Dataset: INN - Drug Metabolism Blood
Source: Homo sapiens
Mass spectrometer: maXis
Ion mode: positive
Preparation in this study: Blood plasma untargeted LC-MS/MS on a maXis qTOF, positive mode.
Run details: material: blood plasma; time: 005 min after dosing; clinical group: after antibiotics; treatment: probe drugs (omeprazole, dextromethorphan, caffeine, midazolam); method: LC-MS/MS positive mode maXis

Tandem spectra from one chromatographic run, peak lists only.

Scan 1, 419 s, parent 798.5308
184.076 36
200.870 29
303.202 30
637.644 30
653.557 59
658.516 52
755.488 43
755.526 51
756.505 100
796.526 35

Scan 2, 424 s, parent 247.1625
80.947 10
96.069 4
109.142 3
117.955 3
124.086 100
125.088 8
148.087 4
206.143 6
228.224 4
247.164 16

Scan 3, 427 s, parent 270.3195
82.943 31
158.187 52
186.226 100
214.176 64
229.082 52
230.143 69

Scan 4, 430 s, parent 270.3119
80.947 13
83.020 7
154.969 7
189.112 4
198.107 6
210.998 4
230.134 6
270.314 100

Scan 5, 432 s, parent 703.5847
184.071 100
206.889 11
228.925 11
245.860 10
302.984 10
336.926 10
337.271 12
391.853 11
432.689 11
619.971 13

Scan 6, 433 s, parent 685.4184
87.046 44
117.963 46
335.206 43
342.013 65
348.969 43
355.069 49
429.098 46
431.089 100
541.420 60
683.622 46

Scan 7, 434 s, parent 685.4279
241.093 6
291.919 10
355.070 9
371.165 5
375.141 6
380.968 6
429.090 10
431.074 8
432.089 6
685.433 100

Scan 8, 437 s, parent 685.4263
175.034 88
216.916 100
255.937 61
297.838 61
299.203 60
359.159 54
398.915 52
429.062 52
479.156 63
641.209 52

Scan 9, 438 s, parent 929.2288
216.925 24
284.908 20
355.063 12
371.106 20
372.162 11
429.095 14
432.085 11
708.952 15
804.547 16
929.226 100

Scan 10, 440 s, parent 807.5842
86.097 2
125.003 2
184.072 100
185.073 5
621.491 3
622.488 2
745.479 2
804.550 11
805.557 9
807.579 12

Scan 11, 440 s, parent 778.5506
124.995 16
145.103 11
184.073 100
294.320 14
385.270 36
635.523 16
636.547 19
719.472 9
776.569 14
778.540 22

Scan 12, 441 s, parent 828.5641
86.096 54
146.982 100
184.073 76
577.319 26
645.493 100
645.906 27
646.490 46
647.499 35
769.477 40
770.494 39

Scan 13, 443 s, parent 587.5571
204.048 5
206.887 8
300.137 8
317.245 5
400.946 10
431.170 6
529.801 5
543.343 5
585.447 9
587.550 100

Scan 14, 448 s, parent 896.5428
146.982 40
216.917 27
226.950 43
227.955 31
645.499 50
769.473 62
770.482 32
828.554 100
829.560 31
896.547 42

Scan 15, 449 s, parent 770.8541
158.962 21
184.071 23
226.950 100
294.937 28
430.920 33
498.893 23
566.880 22
627.531 21
628.538 24
768.525 24

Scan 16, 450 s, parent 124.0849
115.962 5
116.971 4
124.086 100
